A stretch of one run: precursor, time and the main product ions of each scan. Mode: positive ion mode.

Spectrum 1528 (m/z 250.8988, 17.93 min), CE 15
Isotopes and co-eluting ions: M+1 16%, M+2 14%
++++ (> 60 %) | 134.9123, 233.8666
+++ (25–60 %) | 161.1132, 168.9212, 198.9188

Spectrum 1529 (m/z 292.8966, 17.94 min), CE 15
++++ (> 60 %) | 104.9392, 120.9936, 147.1772, 209.8707, 255.8776, 259.1231
+++ (25–60 %) | 174.0133, 180.8949, 211.8917, 236.8776

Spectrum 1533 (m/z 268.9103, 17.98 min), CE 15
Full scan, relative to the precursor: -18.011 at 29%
++++ (> 60 %) | 209.8743
+++ (25–60 %) | 169.8615, 189.8703, 192.8738, 197.0654, 205.8639, 210.8746, 233.8546, 253.9926

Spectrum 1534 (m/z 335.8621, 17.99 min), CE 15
++++ (> 60 %) | 138.0540, 167.9452, 172.8643, 185.8363, 188.8403, 206.8984, 217.8633, 298.6750
+++ (25–60 %) | 260.8286, 318.8509

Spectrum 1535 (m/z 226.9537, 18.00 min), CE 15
++++ (> 60 %) | 165.2294

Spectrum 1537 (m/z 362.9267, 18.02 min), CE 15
++++ (> 60 %) | 188.8424, 284.7930, 289.8415
+++ (25–60 %) | 204.8322, 214.9184, 248.8411, 248.8847, 273.8619, 283.8965, 329.3677

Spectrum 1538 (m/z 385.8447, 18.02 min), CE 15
++++ (> 60 %) | 150.0211, 239.8706, 246.8873, 256.8544, 257.9150, 264.7982, 276.8276, 307.9841, 327.8161, 334.7895

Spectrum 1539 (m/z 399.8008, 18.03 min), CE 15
++++ (> 60 %) | 101.0335, 139.0851, 142.9485, 234.8737, 240.8782, 247.8051, 318.8507, 321.7624, 324.7683, 337.8101

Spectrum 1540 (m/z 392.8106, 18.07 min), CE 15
++++ (> 60 %) | 134.1798
++ (5–25 %) | 145.0988, 225.0430, 229.8333, 240.8781, 286.2721, 349.0210
+ (≤ 5 %) | 131.0016, 142.9989, 188.8638

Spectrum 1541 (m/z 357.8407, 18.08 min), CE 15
++++ (> 60 %) | 186.9263, 206.8973, 224.9080, 249.8356, 252.8462, 254.8456, 275.2856, 281.8016
+++ (25–60 %) | 228.9900, 300.7852

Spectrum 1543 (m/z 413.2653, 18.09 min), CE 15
++++ (> 60 %) | 265.8064, 354.8396, 368.7566
+++ (25–60 %) | 119.8934, 239.8706, 240.8777, 263.8198, 310.8068, 324.8323, 355.7969

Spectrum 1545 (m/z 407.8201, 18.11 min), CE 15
++++ (> 60 %) | 185.9881, 253.8211, 264.7989, 275.8003, 287.7650, 342.8839, 348.7735, 352.7606
+++ (25–60 %) | 136.0626, 222.9052

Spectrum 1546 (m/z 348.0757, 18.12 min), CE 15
++++ (> 60 %) | 136.0616, 204.8329
+++ (25–60 %) | 222.8421, 248.8279, 249.8365
++ (5–25 %) | 162.8121, 171.8806, 210.8716, 265.8292, 267.8406

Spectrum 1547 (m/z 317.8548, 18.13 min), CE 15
++++ (> 60 %) | 156.8875, 232.8347, 280.8673
+++ (25–60 %) | 120.9872, 195.8855, 215.7956, 256.8289, 262.8232, 264.8746, 272.8203

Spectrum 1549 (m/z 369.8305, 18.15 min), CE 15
++++ (> 60 %) | 148.1733, 164.8295, 178.9677, 278.7974, 333.8226
+++ (25–60 %) | 115.0345, 216.8471, 263.2520, 277.8080, 284.8033

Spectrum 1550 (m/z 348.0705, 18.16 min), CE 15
++++ (> 60 %) | 204.8359
+++ (25–60 %) | 136.0624, 266.8363
++ (5–25 %) | 204.8516, 214.8638, 248.8303, 256.8391, 267.8452, 301.8480, 312.8409

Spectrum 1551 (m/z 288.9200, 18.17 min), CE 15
++++ (> 60 %) | 124.8934, 152.9027, 171.8721, 186.8793, 211.8598, 212.8708
+++ (25–60 %) | 132.9059, 144.8657, 184.8829, 206.8228

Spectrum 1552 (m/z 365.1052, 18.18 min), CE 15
++++ (> 60 %) | 289.8420
+++ (25–60 %) | 115.9796, 194.8744, 218.8226, 277.8057, 278.8795, 322.8767, 323.8134, 327.8185, 347.7008

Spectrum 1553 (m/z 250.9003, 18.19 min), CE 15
++++ (> 60 %) | 117.8965, 127.9954, 194.9102, 207.6217

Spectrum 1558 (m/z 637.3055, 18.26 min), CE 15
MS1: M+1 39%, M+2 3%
++++ (> 60 %) | 231.0442, 260.9969, 390.6637, 414.9176, 525.2247, 532.7097
+++ (25–60 %) | 193.8356, 348.1270, 404.9662, 437.7738

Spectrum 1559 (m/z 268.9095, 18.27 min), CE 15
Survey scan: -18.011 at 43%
++++ (> 60 %) | 210.8811
+++ (25–60 %) | 142.9061, 152.8987, 155.0839, 156.8053, 170.8736, 198.9299, 208.8737, 227.8908, 233.8601

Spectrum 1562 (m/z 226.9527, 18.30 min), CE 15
++++ (> 60 %) | 119.6159, 128.8988
+++ (25–60 %) | 214.1079

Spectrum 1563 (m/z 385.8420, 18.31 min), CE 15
++++ (> 60 %) | 142.9558, 257.8517, 265.8068, 295.8057
+++ (25–60 %) | 249.8319, 281.7997, 311.8407, 322.8236, 327.8119, 377.2493

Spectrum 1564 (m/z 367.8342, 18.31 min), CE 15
++++ (> 60 %) | 260.8397, 282.8326
+++ (25–60 %) | 228.8470, 243.1175, 261.8251, 275.9801, 296.8048, 311.8394, 321.3292, 351.0085

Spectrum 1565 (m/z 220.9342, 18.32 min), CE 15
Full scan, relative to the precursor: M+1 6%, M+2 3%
++++ (> 60 %) | 180.9117

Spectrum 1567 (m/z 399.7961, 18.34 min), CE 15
++++ (> 60 %) | 179.1185, 298.8086
+++ (25–60 %) | 182.8581, 186.9229, 240.8736, 264.8039, 287.8542, 295.9894, 298.8383, 316.7677

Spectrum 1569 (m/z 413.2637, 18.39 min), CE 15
++++ (> 60 %) | 199.1967, 201.9812, 260.7645, 283.8130, 413.2625
+++ (25–60 %) | 204.8378, 266.2979, 301.1464, 357.8084, 381.0238

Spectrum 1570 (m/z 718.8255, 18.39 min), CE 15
++++ (> 60 %) | 173.0926, 380.8350, 430.7420, 504.2168, 612.0682, 630.7361, 666.3027, 672.6306
+++ (25–60 %) | 620.7960, 699.6006

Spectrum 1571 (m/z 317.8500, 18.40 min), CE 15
++++ (> 60 %) | 136.0615, 254.8442
+++ (25–60 %) | 169.8750, 175.1785, 178.0175, 189.9931, 198.8350, 207.9840, 211.8471, 216.8354

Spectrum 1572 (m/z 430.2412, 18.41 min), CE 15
++++ (> 60 %) | 340.8393
+++ (25–60 %) | 153.9042, 206.9054, 214.2684, 282.8076, 317.8474, 318.0173, 318.8535, 325.7746, 326.8443

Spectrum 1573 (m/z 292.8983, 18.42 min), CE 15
++++ (> 60 %) | 144.8663, 209.8720
+++ (25–60 %) | 105.0699, 170.0862, 187.8663, 229.8101, 232.8297, 237.1061, 260.8354, 286.7970

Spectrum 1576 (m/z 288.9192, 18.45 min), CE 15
++++ (> 60 %) | 100.0430
+++ (25–60 %) | 162.9120, 185.0345, 196.8132, 228.8898
++ (5–25 %) | 206.1213, 209.8730, 247.8799, 248.9208, 250.9153

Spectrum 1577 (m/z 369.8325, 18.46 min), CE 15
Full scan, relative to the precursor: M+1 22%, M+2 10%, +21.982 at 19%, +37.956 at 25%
++++ (> 60 %) | 112.1131, 139.9569, 204.8052, 280.8457, 295.8911, 311.7994, 314.8784
+++ (25–60 %) | 214.9183, 263.7935, 264.7968

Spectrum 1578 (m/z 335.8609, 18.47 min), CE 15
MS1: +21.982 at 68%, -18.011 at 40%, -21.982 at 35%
++++ (> 60 %) | 121.0737, 204.8301
+++ (25–60 %) | 191.8422, 203.8339, 295.1892, 309.7902, 319.8559
++ (5–25 %) | 153.9042, 206.9287, 279.8609

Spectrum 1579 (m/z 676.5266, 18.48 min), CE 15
++++ (> 60 %) | 171.8419, 474.7469
+++ (25–60 %) | 251.9859, 404.9060, 405.7204, 412.0105, 526.7013, 540.1205, 573.6705, 615.6844

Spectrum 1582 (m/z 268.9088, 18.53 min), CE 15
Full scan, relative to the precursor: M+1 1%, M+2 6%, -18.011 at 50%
++++ (> 60 %) | 171.8592, 180.9205
+++ (25–60 %) | 139.0978, 160.9153
++ (5–25 %) | 145.0552, 191.8753, 204.8772, 210.8793, 228.8833, 252.9455

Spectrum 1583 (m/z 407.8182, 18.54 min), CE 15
++++ (> 60 %) | 261.8198, 278.8371, 326.8004
+++ (25–60 %) | 102.0012, 172.8661, 264.7944, 266.7931, 266.8393, 320.8332, 368.8304

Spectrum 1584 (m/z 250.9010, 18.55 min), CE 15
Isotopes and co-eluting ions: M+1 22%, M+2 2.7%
++++ (> 60 %) | 123.1555, 171.8534, 173.9959, 191.9110, 227.0371
+++ (25–60 %) | 195.1871, 208.9870

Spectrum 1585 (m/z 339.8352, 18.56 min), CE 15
++++ (> 60 %) | 284.8073
+++ (25–60 %) | 140.9600, 152.8730, 204.8378, 208.8442, 224.9065, 259.3042, 264.8005, 273.7475, 326.9658

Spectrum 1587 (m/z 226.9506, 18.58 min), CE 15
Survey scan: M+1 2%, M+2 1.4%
++++ (> 60 %) | 102.9273, 155.4616, 197.2017, 202.8886

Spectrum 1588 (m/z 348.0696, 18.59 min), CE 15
++++ (> 60 %) | 204.8321, 266.8329
+++ (25–60 %) | 136.0623, 205.8368, 211.8324
++ (5–25 %) | 144.8665, 157.8993, 204.8377, 225.8418, 249.8299

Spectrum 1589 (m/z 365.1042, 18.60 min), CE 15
++++ (> 60 %) | 208.7980, 225.7904, 247.8412, 365.1077
+++ (25–60 %) | 194.8797, 228.9340, 231.8355, 248.0011, 248.8072, 321.2750

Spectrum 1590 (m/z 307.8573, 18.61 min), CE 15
++++ (> 60 %) | 209.8703, 209.8768
+++ (25–60 %) | 210.8800, 227.8831, 250.9019
++ (5–25 %) | 192.8688, 204.8307, 207.8750, 228.8927, 245.8928

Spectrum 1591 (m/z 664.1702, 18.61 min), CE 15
++++ (> 60 %) | 426.8274, 442.7125, 484.7477, 498.6524, 528.9297, 554.6367, 636.2285
+++ (25–60 %) | 218.7759, 293.0987, 362.3086

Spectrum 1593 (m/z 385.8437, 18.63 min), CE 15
++++ (> 60 %) | 146.8719, 184.8884, 187.9832, 226.8987, 266.7922, 299.8374, 301.8475, 309.8316, 321.8253, 322.8403

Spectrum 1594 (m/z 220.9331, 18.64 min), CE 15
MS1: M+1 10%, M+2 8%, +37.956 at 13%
++++ (> 60 %) | 115.8887, 177.0478
+++ (25–60 %) | 140.9093, 162.0820

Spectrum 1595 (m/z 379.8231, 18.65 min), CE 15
++++ (> 60 %) | 288.8309
+++ (25–60 %) | 136.9722, 195.8824, 272.8122, 274.8484, 275.7838, 297.8011, 300.8270, 335.8339, 346.8978

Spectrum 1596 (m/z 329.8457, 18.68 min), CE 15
++++ (> 60 %) | 130.9341, 163.0594, 183.0259, 216.9222, 217.8422, 249.8330, 250.8799, 254.8330, 258.8792, 270.8449

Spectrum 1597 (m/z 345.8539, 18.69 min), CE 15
++++ (> 60 %) | 136.0612, 204.8295
+++ (25–60 %) | 156.8872, 249.8381
++ (5–25 %) | 136.0676, 150.0809, 167.9170, 212.8375, 214.8574, 248.8294

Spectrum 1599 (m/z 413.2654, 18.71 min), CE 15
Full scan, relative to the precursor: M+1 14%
++++ (> 60 %) | 248.8304, 262.7559, 265.8083, 413.2615
+++ (25–60 %) | 206.8243, 224.9065, 252.8499, 283.8162, 295.7914, 399.6511

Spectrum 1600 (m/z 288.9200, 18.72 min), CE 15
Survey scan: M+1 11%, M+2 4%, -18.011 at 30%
++++ (> 60 %) | 128.8732, 144.8671, 150.9147, 162.9155, 201.8877, 222.0672
+++ (25–60 %) | 130.9070, 189.8695, 211.8662, 257.7213

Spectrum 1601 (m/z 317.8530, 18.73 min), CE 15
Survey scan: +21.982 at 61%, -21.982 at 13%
++++ (> 60 %) | 132.9046, 150.9173, 164.9350, 172.9220, 189.1115, 190.9131, 202.8384, 246.8701, 255.8650, 274.8521

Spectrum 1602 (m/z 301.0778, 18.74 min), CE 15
++++ (> 60 %) | 192.8286, 211.8807
+++ (25–60 %) | 128.8722, 144.8684, 185.8696, 192.8744, 194.0915, 195.8224, 215.2260, 238.8697

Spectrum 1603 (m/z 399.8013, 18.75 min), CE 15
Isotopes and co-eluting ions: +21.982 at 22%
++++ (> 60 %) | 123.9185, 296.8066, 310.7646, 336.8524
+++ (25–60 %) | 204.8307, 212.8376, 256.8763, 275.8385, 292.8227, 354.7917

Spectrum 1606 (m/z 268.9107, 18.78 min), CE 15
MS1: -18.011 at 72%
++++ (> 60 %) | 223.8066
+++ (25–60 %) | 132.9031, 171.8566, 180.9205, 192.8688, 206.8981, 208.9071, 231.8655, 233.2228
++ (5–25 %) | 210.8811

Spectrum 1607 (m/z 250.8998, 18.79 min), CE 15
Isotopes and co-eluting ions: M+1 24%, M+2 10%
++++ (> 60 %) | 160.1159, 199.8796
+++ (25–60 %) | 117.9589, 204.9123

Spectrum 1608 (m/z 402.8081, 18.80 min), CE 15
++++ (> 60 %) | 123.9840, 192.8150, 196.8869, 227.8115, 232.8132, 250.9202, 264.8024, 266.8058, 312.7816, 326.8084

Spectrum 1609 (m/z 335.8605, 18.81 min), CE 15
++++ (> 60 %) | 163.0840, 171.8606, 189.8487, 202.9320, 203.2051, 252.8430, 255.8515, 263.1048, 273.8493, 276.8339

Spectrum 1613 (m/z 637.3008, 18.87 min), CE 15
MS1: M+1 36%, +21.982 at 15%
++++ (> 60 %) | 467.8023, 603.7064
+++ (25–60 %) | 104.1058, 321.8524, 483.7388, 551.7546, 557.6313, 572.7703, 592.6932, 604.6169

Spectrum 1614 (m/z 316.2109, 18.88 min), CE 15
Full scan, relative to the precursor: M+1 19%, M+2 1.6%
++++ (> 60 %) | 116.9327, 172.8600, 188.9187, 209.8445, 259.8224, 279.8710, 283.7308, 286.8567
+++ (25–60 %) | 116.9183, 208.8685

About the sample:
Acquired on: Waters SYNAPT G2-S
